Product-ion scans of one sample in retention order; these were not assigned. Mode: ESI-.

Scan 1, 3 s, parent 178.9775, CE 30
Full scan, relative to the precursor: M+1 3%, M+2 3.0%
mass_to_charge: [90.997, 134.987, 178.978]
y: [72, 100, 10]

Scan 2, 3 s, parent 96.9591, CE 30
mass_to_charge: [78.958, 79.956, 96.959]
y: [13, 5, 100]

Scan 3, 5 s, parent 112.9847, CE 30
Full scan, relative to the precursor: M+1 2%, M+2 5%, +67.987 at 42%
mass_to_charge: [68.995]
y: [100]

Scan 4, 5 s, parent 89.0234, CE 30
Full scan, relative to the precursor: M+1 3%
mass_to_charge: [71.013, 74.788, 80.507, 84.697, 84.978, 89.023]
y: [3, 2, 2, 2, 2, 100]

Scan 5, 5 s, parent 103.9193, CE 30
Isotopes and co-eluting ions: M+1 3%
mass_to_charge: [75.508, 87.924, 103.919]
y: [2, 4, 100]

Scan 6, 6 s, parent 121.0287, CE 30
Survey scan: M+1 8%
mass_to_charge: [52.948, 56.928, 68.995, 93.033, 121.029]
y: [2, 2, 2, 4, 100]

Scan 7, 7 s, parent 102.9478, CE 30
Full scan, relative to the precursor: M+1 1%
mass_to_charge: [57.033, 59.013, 87.924]
y: [19, 17, 100]

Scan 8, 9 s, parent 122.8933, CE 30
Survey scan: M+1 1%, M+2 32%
mass_to_charge: [78.997, 87.924, 94.980, 94.992, 95.013, 105.935, 122.893]
y: [100, 44, 12, 38, 38, 10, 90]

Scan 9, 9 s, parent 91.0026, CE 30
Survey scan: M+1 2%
mass_to_charge: [54.701, 56.154, 59.789, 66.069, 80.956]
y: [90, 80, 100, 98, 87]

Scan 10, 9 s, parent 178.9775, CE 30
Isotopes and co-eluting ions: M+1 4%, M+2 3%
mass_to_charge: [90.997, 134.987, 178.978]
y: [69, 100, 12]

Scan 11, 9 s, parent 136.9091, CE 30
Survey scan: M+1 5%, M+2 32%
mass_to_charge: [87.924, 92.919, 93.034, 109.029]
y: [4, 100, 26, 5]

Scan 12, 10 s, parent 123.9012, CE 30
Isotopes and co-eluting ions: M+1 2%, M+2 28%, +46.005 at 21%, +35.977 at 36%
mass_to_charge: [78.997, 87.924, 105.935, 118.903, 123.901]
y: [27, 100, 29, 7, 9]

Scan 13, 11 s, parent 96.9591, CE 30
mass_to_charge: [78.958, 79.956, 96.959]
y: [11, 6, 100]

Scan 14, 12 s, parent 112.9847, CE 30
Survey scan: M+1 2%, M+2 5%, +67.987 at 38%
mass_to_charge: [68.995]
y: [100]

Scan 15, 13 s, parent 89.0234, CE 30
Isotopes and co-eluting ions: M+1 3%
mass_to_charge: [53.921, 71.013, 89.023]
y: [2, 4, 100]

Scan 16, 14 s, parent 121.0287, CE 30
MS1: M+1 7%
mass_to_charge: [54.620, 58.430, 64.490, 81.100, 93.034, 118.329, 121.029]
y: [1, 2, 2, 2, 8, 2, 100]

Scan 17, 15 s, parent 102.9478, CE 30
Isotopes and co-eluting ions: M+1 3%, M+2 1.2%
mass_to_charge: [57.033, 59.013, 66.982, 74.895, 87.924, 88.993]
y: [21, 30, 18, 14, 100, 16]

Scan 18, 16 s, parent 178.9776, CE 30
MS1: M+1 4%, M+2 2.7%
mass_to_charge: [90.997, 134.987, 178.978]
y: [67, 100, 9]

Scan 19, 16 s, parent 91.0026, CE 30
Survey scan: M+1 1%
mass_to_charge: [51.333, 60.171, 67.946, 70.763, 75.272, 83.387]
y: [95, 100, 94, 87, 94, 99]

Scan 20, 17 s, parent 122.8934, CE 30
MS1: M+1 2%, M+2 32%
mass_to_charge: [53.016, 78.997, 81.046, 86.981, 87.924, 94.992, 95.013, 105.935, 122.893]
y: [9, 100, 10, 9, 46, 16, 19, 19, 100]

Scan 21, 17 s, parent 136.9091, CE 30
mass_to_charge: [87.924, 92.919, 93.034, 108.021]
y: [5, 100, 31, 5]

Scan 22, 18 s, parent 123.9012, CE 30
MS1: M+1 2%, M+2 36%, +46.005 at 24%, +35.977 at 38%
mass_to_charge: [60.093, 74.971, 77.950, 78.997, 87.924, 95.013, 105.935]
y: [7, 10, 9, 10, 100, 11, 42]

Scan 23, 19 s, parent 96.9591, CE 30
mass_to_charge: [78.958, 79.956, 96.959]
y: [11, 5, 100]

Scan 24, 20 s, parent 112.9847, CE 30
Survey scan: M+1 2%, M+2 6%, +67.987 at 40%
mass_to_charge: [68.995]
y: [100]

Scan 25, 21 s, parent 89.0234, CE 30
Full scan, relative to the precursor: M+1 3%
mass_to_charge: [59.013, 71.013, 77.887, 89.023]
y: [3, 3, 2, 100]

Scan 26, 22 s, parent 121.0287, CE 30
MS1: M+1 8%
mass_to_charge: [50.078, 93.033, 94.043, 108.022, 121.029]
y: [2, 3, 2, 2, 100]

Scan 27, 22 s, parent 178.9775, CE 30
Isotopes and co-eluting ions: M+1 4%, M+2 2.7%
mass_to_charge: [90.997, 134.987, 178.978]
y: [59, 100, 11]

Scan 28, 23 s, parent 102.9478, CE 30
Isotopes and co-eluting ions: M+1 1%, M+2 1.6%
mass_to_charge: [57.033, 59.013, 83.107, 87.924]
y: [11, 19, 13, 100]

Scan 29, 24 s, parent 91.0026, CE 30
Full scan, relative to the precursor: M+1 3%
mass_to_charge: [68.033, 69.523, 75.283, 76.853, 78.498]
y: [88, 99, 93, 100, 85]

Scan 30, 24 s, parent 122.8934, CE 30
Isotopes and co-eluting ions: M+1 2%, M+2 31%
mass_to_charge: [56.923, 66.916, 78.997, 87.924, 94.992, 95.013, 105.935, 122.893]
y: [8, 9, 96, 41, 25, 21, 12, 100]

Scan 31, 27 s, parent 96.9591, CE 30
mass_to_charge: [78.958, 79.956, 96.959]
y: [11, 6, 100]

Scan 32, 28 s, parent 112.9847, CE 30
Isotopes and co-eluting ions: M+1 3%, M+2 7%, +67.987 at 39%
mass_to_charge: [68.995]
y: [100]

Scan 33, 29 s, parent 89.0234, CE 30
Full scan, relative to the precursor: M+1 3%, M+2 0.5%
mass_to_charge: [57.436, 59.013, 59.544, 89.023]
y: [2, 4, 3, 100]

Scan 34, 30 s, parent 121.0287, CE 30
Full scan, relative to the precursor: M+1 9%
mass_to_charge: [55.794, 56.444, 60.809, 68.373, 69.128, 83.346, 92.626, 93.034, 98.546, 106.414, 107.205, 107.888, 121.029]
y: [2, 2, 2, 2, 2, 2, 2, 4, 2, 2, 2, 2, 100]

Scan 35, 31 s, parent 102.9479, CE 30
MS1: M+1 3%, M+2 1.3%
mass_to_charge: [59.013, 87.924]
y: [28, 100]

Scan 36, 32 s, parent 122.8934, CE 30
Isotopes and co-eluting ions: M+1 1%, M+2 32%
mass_to_charge: [78.997, 87.924, 94.992, 95.013, 105.935, 122.894]
y: [77, 55, 24, 18, 13, 100]

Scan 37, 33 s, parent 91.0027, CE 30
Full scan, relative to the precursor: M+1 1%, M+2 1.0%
mass_to_charge: [50.781, 51.210, 59.474, 85.587, 87.014]
y: [77, 59, 81, 89, 100]

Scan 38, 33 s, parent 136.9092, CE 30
mass_to_charge: [87.924, 92.919, 93.033]
y: [7, 100, 28]

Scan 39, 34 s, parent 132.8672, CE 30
mass_to_charge: [76.908, 104.986, 112.856, 132.867]
y: [3, 5, 4, 100]

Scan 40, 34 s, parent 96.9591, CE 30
mass_to_charge: [78.958, 79.956, 96.959]
y: [11, 5, 100]

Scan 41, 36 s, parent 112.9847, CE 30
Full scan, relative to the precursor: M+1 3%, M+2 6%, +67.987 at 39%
mass_to_charge: [68.995]
y: [100]

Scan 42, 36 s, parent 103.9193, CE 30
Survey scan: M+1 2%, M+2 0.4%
mass_to_charge: [57.532, 73.265, 73.542, 81.079, 87.924, 103.919]
y: [1, 2, 2, 2, 7, 100]

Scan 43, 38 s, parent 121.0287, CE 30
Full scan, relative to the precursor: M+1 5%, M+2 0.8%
mass_to_charge: [93.034, 105.126, 109.077, 121.029]
y: [5, 3, 2, 100]

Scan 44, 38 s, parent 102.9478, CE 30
mass_to_charge: [57.033, 59.013, 87.924]
y: [30, 34, 100]

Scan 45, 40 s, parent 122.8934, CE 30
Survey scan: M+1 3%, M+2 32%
mass_to_charge: [74.073, 78.997, 87.924, 94.992, 95.013, 105.885, 105.935, 122.894]
y: [9, 76, 19, 46, 17, 11, 15, 100]

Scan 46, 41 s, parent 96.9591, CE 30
mass_to_charge: [78.958, 79.956, 96.959]
y: [11, 5, 100]

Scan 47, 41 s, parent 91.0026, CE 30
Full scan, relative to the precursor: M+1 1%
mass_to_charge: [50.452, 54.946, 74.212]
y: [95, 91, 100]

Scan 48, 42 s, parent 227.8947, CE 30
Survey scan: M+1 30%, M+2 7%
mass_to_charge: [61.987, 138.964, 139.964, 154.960, 164.930, 166.959, 181.898, 182.955, 183.955, 184.876, 210.950]
y: [6, 70, 4, 32, 5, 7, 18, 100, 15, 8, 23]

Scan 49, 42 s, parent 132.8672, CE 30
mass_to_charge: [63.991, 101.109, 115.003, 132.867]
y: [2, 1, 2, 100]

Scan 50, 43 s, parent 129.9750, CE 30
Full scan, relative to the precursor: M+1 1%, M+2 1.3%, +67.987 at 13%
mass_to_charge: [61.987]
y: [100]

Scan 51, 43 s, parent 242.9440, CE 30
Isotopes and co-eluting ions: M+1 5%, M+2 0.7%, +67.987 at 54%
mass_to_charge: [118.965, 146.961, 174.956]
y: [12, 100, 68]

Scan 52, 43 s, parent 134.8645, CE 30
mass_to_charge: [90.997, 134.865]
y: [58, 100]

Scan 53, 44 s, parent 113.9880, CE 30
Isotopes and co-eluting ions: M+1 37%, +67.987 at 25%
mass_to_charge: [59.012, 68.994, 69.998, 71.049]
y: [22, 26, 23, 100]

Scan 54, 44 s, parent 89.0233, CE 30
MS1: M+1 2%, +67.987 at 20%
mass_to_charge: [52.754, 61.386, 70.663, 89.023]
y: [3, 3, 4, 100]

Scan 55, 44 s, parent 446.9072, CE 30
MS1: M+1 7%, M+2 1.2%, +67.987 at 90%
mass_to_charge: [146.960, 164.928, 174.956, 242.944]
y: [41, 5, 100, 20]

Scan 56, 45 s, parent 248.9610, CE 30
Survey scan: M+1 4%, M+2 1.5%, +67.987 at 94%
mass_to_charge: [112.985]
y: [100]

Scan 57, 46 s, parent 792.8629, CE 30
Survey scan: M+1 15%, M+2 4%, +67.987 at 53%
mass_to_charge: [112.985, 180.973, 248.961]
y: [100, 7, 8]

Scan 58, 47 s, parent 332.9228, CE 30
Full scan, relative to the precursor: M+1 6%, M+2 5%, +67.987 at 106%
mass_to_charge: [112.985]
y: [100]

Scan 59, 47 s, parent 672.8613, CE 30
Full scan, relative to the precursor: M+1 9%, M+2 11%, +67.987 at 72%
mass_to_charge: [112.985, 180.974, 248.962]
y: [100, 6, 10]

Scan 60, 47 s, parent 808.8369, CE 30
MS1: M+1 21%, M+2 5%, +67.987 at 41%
mass_to_charge: [61.987, 112.985, 164.917, 164.963, 303.970, 310.974, 372.283, 566.547, 659.606, 659.698, 684.829]
y: [10, 100, 25, 14, 12, 14, 14, 15, 25, 17, 15]

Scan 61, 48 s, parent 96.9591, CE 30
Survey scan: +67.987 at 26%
mass_to_charge: [78.958, 96.959]
y: [100, 41]

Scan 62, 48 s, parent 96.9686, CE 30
mass_to_charge: [78.958, 96.969]
y: [100, 12]

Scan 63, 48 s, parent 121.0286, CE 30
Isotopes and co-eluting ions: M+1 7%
mass_to_charge: [61.987, 93.034, 121.029]
y: [100, 6, 99]

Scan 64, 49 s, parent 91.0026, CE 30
mass_to_charge: [61.183, 69.728, 70.607, 78.656, 87.465]
y: [84, 92, 82, 100, 89]

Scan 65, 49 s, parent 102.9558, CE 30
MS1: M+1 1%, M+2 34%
mass_to_charge: [57.033, 72.008, 74.024, 81.008]
y: [13, 71, 100, 15]

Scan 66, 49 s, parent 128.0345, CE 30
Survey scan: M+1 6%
mass_to_charge: [62.056, 82.029, 85.028, 128.035]
y: [5, 7, 6, 100]

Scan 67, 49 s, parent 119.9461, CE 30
mass_to_charge: [61.987, 116.236]
y: [100, 5]

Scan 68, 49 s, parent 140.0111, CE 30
mass_to_charge: [78.958, 112.922]
y: [100, 8]

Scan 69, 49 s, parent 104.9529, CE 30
mass_to_charge: [72.008, 74.024, 76.944, 81.993]
y: [33, 100, 20, 19]

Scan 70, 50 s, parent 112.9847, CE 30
mass_to_charge: [68.995]
y: [100]

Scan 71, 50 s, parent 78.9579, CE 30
mass_to_charge: [78.918, 78.958]
y: [1, 100]

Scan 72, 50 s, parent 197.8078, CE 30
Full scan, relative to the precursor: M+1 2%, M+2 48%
mass_to_charge: [160.842, 162.839, 197.808]
y: [38, 100, 41]

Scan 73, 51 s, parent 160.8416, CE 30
mass_to_charge: [78.907, 116.927, 160.842]
y: [1, 1, 100]

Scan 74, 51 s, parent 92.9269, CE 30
mass_to_charge: [50.709, 50.960, 56.679, 60.097, 60.441, 62.333, 73.627, 92.927]
y: [2, 1, 2, 1, 1, 1, 2, 100]

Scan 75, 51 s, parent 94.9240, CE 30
mass_to_charge: [94.924, 94.980]
y: [100, 2]

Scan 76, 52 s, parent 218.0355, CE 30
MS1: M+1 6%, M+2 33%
mass_to_charge: [78.958, 160.842, 168.043]
y: [100, 15, 67]

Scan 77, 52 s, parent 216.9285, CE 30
mass_to_charge: [78.958, 96.921, 96.959, 96.969, 198.918]
y: [61, 7, 17, 100, 6]

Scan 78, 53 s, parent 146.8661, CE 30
mass_to_charge: [102.055, 103.059, 128.035, 129.018, 129.038, 146.866]
y: [100, 8, 41, 10, 6, 36]

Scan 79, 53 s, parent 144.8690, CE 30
mass_to_charge: [102.055, 128.035, 144.869]
y: [93, 47, 100]

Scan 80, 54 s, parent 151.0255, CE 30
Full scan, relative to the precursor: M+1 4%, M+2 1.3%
mass_to_charge: [92.927, 108.019, 136.016, 151.026]
y: [100, 42, 14, 68]

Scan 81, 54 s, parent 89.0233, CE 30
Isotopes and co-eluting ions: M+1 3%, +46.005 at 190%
mass_to_charge: [58.072, 63.654, 71.013, 89.023]
y: [1, 1, 3, 100]

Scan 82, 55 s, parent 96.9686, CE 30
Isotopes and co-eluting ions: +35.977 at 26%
mass_to_charge: [78.958, 96.969]
y: [100, 12]

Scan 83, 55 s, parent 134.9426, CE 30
mass_to_charge: [78.958, 92.024, 96.969]
y: [26, 48, 100]

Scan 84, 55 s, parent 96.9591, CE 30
mass_to_charge: [78.958, 96.959]
y: [100, 12]

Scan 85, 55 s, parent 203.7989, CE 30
mass_to_charge: [78.958, 102.055, 128.035, 144.869, 146.045, 146.866, 166.833, 174.915, 203.800]
y: [7, 12, 21, 27, 34, 29, 100, 8, 33]

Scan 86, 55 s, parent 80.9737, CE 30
mass_to_charge: [50.490, 54.159, 54.332, 55.369, 72.023, 77.181]
y: [85, 79, 87, 100, 96, 93]

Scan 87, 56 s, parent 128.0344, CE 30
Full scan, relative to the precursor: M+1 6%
mass_to_charge: [78.914, 82.029, 85.028, 104.960, 128.035]
y: [2, 3, 5, 2, 100]

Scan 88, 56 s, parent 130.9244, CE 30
mass_to_charge: [71.013, 87.044, 88.039, 114.019, 115.003, 130.924]
y: [7, 13, 100, 4, 19, 46]

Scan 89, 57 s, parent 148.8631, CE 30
mass_to_charge: [51.894, 52.924, 83.024, 89.023, 148.863]
y: [2, 2, 3, 5, 100]

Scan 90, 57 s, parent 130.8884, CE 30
mass_to_charge: [71.013, 87.044, 88.039, 114.019, 115.003, 130.889]
y: [11, 12, 85, 11, 16, 100]

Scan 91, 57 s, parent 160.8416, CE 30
mass_to_charge: [116.926, 160.842]
y: [1, 100]

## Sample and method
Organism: Homo sapiens
Acquired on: Thermo Q Exactive Orbitrap
Strain: 5637 bladder cancer cell line
Material: cultured cells
Method: negative mode, reversed phase
Time: 24 h
Sample: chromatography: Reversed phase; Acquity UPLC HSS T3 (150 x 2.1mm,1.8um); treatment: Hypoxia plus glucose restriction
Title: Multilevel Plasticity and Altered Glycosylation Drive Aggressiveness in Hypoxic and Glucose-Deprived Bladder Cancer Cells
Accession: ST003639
